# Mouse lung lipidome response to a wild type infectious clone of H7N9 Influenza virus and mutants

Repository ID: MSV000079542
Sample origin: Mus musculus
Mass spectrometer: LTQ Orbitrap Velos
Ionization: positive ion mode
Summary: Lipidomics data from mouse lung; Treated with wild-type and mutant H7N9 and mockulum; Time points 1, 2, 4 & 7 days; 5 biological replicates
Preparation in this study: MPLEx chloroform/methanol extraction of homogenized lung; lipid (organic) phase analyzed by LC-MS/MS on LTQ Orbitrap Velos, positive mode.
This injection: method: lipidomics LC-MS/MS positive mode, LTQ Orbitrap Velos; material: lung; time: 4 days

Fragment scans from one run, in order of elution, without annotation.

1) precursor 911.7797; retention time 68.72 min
Short	432.1381,580.6403,581.5000,583.5721,610.5698,616.6953,617.6476,637.3721,639.5863,657.6965,832.7418,850.5333,854.0488,864.7566
Medium	577.4532,627.5790,629.6041,631.5524,638.5585,655.5778,834.6062,848.7468,851.9504,875.9440,876.7032,892.9634
Tall	893.8778,894.8019

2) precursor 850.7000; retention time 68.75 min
Short	547.6233,548.5856,549.6314,568.5778,573.6017,574.7021,597.6803,598.5975,599.6329,600.6578,623.6149,624.6069
Medium	567.5897,571.5781,572.5665,593.5599,594.6139,596.5784
Tall	569.5764,570.5824,595.6001,621.6115,622.6033

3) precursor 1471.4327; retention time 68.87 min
Short	883.9041,985.8065,1217.9128
Medium	599.6244,799.2501,851.8156,864.9824,874.5997,899.4194,1127.4852,1166.4392,1191.6028,1200.2012,1201.4316,1284.5043,1342.5376,1429.8163,1440.5865,1454.5562
Tall	873.5933,1423.0117,1423.6639

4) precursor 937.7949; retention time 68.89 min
Short	626.5487,631.7125,637.4334,647.4070,681.6083,776.6849,891.8894,905.7794,910.9393
Medium	305.9375,575.5554,609.3480,622.4533,633.4960,635.5925,639.4692,655.6880,656.6219,774.8375,835.9396,879.6744,895.9102,901.6079,902.8020,908.5544
Tall	877.7653,919.8840,920.9154

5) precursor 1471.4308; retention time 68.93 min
Short	830.3323,870.5131,897.7344,1110.8849,1226.4038,1411.3036,1421.4977
Medium	817.5879,872.7897,898.7463,1052.4542,1126.5337,1200.3992,1383.5490,1412.2075,1439.5503,1453.3077
Tall	1422.6240,1471.4094

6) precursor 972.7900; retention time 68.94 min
Short	311.2623,313.2967,337.2975,339.2930,340.2820,601.6061,623.7268,624.5828,628.6217,629.6707,672.5806,673.5959,677.6730,698.5851,699.5834,937.9424,954.7913
Medium	599.6161,625.6088,626.6189,627.5793,649.6124,650.6143,651.5930,675.6274
Tall	955.8534

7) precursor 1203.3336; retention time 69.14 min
Short	209.0118,240.0963,283.0303,345.9778
Medium	167.0552,222.0849,226.0434,239.0951,266.9995,282.0513,286.0102,300.0625,324.9874,341.0181,342.0187,344.9765,355.0704,356.0699,360.0299,400.9859,415.0373
Tall	149.0450,221.0845,225.0431,281.0514,285.0097,299.0620,359.0290

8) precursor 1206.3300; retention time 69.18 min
Short	269.0630
Medium	267.0225,282.0684,283.0536,342.0704,343.0334,344.0439,358.1659,359.1876,432.0877,433.1049,503.1198,504.1346,506.2046,507.1479,1172.5890,1173.2922,1188.7773,1189.4844
Tall	281.0547,341.0799,355.0698,356.0427,357.0975,429.0889,430.1621,431.0445,505.1699

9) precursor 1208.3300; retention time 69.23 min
Medium	282.1185,284.0457,285.0558,327.0120,341.0897,342.1380,355.1506,358.1278,359.0231,434.1409,503.0273,504.2459,507.2286,1175.3416,1190.2404,1191.3156
Tall	281.0727,283.0889,342.9811,356.0217,357.1523,429.0818,430.1887,431.0955,432.1086,433.1509,505.1313,506.1738

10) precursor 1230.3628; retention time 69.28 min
Medium	355.3302,485.3751,503.1069,522.2977,651.0258,653.5612,689.8033,889.2058,928.8590,930.8959,977.8026,1031.2435,1081.2710,1090.1736,1165.4491,1176.0503
Tall	281.1764,326.3573,368.2650,389.4360,429.1771,979.5974,1020.2224,1139.1802,1168.4297,1213.3307

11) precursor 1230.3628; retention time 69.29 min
Short	1170.2249
Medium	299.0669,355.2539,405.4050,503.2764,627.7611,630.4828,790.6929,852.9960,910.5146,926.2491,1023.1449,1031.2959,1036.0691,1054.7319,1066.4171,1068.1631,1093.1979,1120.9543,1185.3689
Tall	899.1957,1017.4209,1127.0919,1149.0459,1194.3132,1212.2485,1214.3134

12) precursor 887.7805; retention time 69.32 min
Short	549.5493,550.5812,559.4420,577.5769,578.6415,586.6647,587.5188,591.5915,592.6290,599.6110,600.6110,603.6698,614.6156,616.6230,645.5083,827.7806,852.8506,871.7010
Medium	588.5894,589.5160,590.5774,601.6599,602.5974,869.6510
Tall	870.8000

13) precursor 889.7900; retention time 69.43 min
Short	549.5922,550.6515,573.5524,574.6184,578.5419,601.6204,602.6077,607.5027,615.5105,621.5334,633.6588,829.8474,844.8502,853.7928,873.9060
Medium	575.5494,576.5411,589.5427,591.5375,592.6257,609.5275,616.6049,617.6058,618.5790,854.8514,871.6357
Tall	590.5171,872.7950

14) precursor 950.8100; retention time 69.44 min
Short	600.5750,601.5436,649.5194,915.8207,933.0171,934.8944
Medium	602.5769,603.5583,650.5723,651.5719,652.6371,653.5833
Tall	933.8469

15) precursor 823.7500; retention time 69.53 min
Short	263.1509,264.2302,265.2730,520.5852,521.6083,553.5677,575.5878,579.5786,580.5482,605.6263,606.6508,788.8491,805.8313
Medium	522.5726,523.5180,547.5328,551.5277,552.5187,576.5630,806.8015
Tall	524.5227,525.4896,526.5254,548.5339,549.5126,550.5389,577.5479,578.5508

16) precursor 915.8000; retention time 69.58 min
Short	573.5694,575.7164,576.6283,599.7092,600.7915,601.7181,602.6932,604.5981,615.6821,617.6570,633.5817,855.8346,856.8165,896.9659,899.7314
Medium	616.6249,618.6074,880.8546
Tall	898.7719

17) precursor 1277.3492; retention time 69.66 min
Short	265.0014,267.0042,283.0392,295.0631,325.9590,369.1600,370.1435,415.0801,577.2655,1244.5269
Medium	282.0884,325.0640,326.9579,342.0813,343.0176,357.1258,431.1332,504.1509,505.1045,1245.3702,1261.4363
Tall	281.0204,341.0374,355.0619,356.0415,429.0887,430.0832,503.1758

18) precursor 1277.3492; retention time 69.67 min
Short	264.9705,295.1750,296.1158,326.0299,369.0876,415.0899,416.0820,577.3781,578.2038,651.2816,1022.3412,1242.5110,1244.4891,1260.2183
Medium	267.0021,281.9988,324.9640,326.9295,342.0093,1243.8203
Tall	281.0016,341.0406,355.0536,356.0127,429.1022,430.0639,503.0706,504.1611

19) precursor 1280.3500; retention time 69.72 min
Medium	267.0127,267.9472,282.0652,283.0286,284.0182,325.0210,326.9472,327.9365,328.9867,343.0527,358.0616,359.0961,370.2221,503.2080,504.1872,506.2167,1247.3961
Tall	281.1241,340.9852,342.0183,355.0030,356.0051,357.0554,429.1359,430.1000,431.0822,432.1541,505.1757

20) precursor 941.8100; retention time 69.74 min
Medium	348.3165,391.2971,578.6974,599.5659,600.8029,601.6436,602.7760,604.8240,613.7009,620.6637,650.7006,651.7428,659.6344,661.6203,673.3931,684.8065,685.5275,824.5745,880.7524,882.9077,884.0510,896.1448,896.8638,906.0620,909.9399
Tall	881.9668,924.0139,924.9652

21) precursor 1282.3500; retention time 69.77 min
Medium	283.1141,284.0959,329.0338,344.0606,345.0085,371.2403,434.0861,503.2278,504.3627,506.3244,582.3506,1025.3483,1248.5884
Tall	281.0880,341.0654,342.1531,343.1560,355.1499,356.1512,357.1200,358.1698,429.2872,430.2254,431.1649,432.1938,433.2226,505.2137,1249.3779

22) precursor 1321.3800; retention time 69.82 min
Short	751.5870
Medium	744.6422,760.3738,891.9818,1039.3247,1144.8870,1152.4282,1226.1083,1260.9176,1261.5920,1291.6967
Tall	1205.4064,1303.5048

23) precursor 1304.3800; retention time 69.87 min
Medium	295.0160,354.9639,355.7869,415.3540,429.0715,431.1903,503.1490,737.8836,765.7094,852.7279,880.9819,952.3303,977.3469,1008.9857,1009.9407,1064.0713,1141.2500,1210.0944,1216.2430,1217.3685,1226.2013,1229.9955,1260.3644,1284.2728
Tall	1257.8972,1259.4708,1286.3362,1287.0247

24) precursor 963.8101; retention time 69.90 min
Short	321.1912,340.3507,589.6796,601.6556,602.5280,629.9147,632.6569,636.5688,641.5828,649.4976,663.5729,664.6169,676.7325,677.7312,681.6559,688.6279,878.6873,905.9941,910.9014
Medium	615.5961,616.6182,630.7135,650.6196,666.7211,903.7990,928.8662,945.9401
Tall	946.8262

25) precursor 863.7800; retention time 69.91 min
Short	339.2809
Medium	261.1797,507.5290,527.5242,543.5341,551.5272,562.5443,566.5989,575.5806,576.5880,581.5552,588.5941,589.5884,591.5811,592.5879,602.6088,603.6008,604.6027,828.7858,845.8756
Tall	525.5417,563.5725,564.5695,565.5620,577.5815,578.5713,590.5801,846.8198

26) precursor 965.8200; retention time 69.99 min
Short	563.5804,577.4951,578.6132,587.5930,589.6455,608.6743,617.6600,618.6080,620.6376,637.5699,665.6652,679.7053,683.6535,709.7211,775.7369,887.8855,902.9430,906.1180,920.6100,930.0219
Medium	602.7551,603.5849,604.6851,666.6714,930.9237,947.2219
Tall	947.9930,948.8914

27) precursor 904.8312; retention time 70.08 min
Short	551.6212,573.6194,574.5323,577.5718,578.6613,597.5544,598.6305,600.5850,601.6195,619.5852,620.5881,622.5831,623.5687,624.6047,625.5654,626.6281,627.7086,649.5453,650.6187,869.7847,886.9241,887.9425
Medium	599.5951,621.5652,647.6024,648.5867
Tall	904.8248

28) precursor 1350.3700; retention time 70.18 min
Short	327.0639,342.0566,369.2073,415.1201,430.0302,577.1681,651.2588,1095.1530,1316.3965,1317.3635,1333.4188
Medium	281.0550,325.0318
Tall	340.9883,355.1024,429.1233,503.1405

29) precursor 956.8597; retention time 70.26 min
Short	550.6172,551.3858,552.4769,595.5878,603.6821,611.7993,625.6433,626.6840,652.6204,667.8048,671.6177,673.6146,676.7736,683.6165,696.5695,699.6997,701.9966,703.2651,810.7357,896.9290,898.0361,914.9540,939.0769
Medium	575.6974,674.6854,700.6637,939.9000
Tall	956.8500

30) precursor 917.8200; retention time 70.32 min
Short	575.5925,576.6124,577.5663,578.5927,600.6046,616.5471,621.8468,758.7465,774.8071,857.7227,872.8922,898.9652,900.2234
Medium	601.5875,602.6228,603.5559,604.6492,619.5275,620.6210
Tall	617.5773,618.5359,882.7959,900.8472
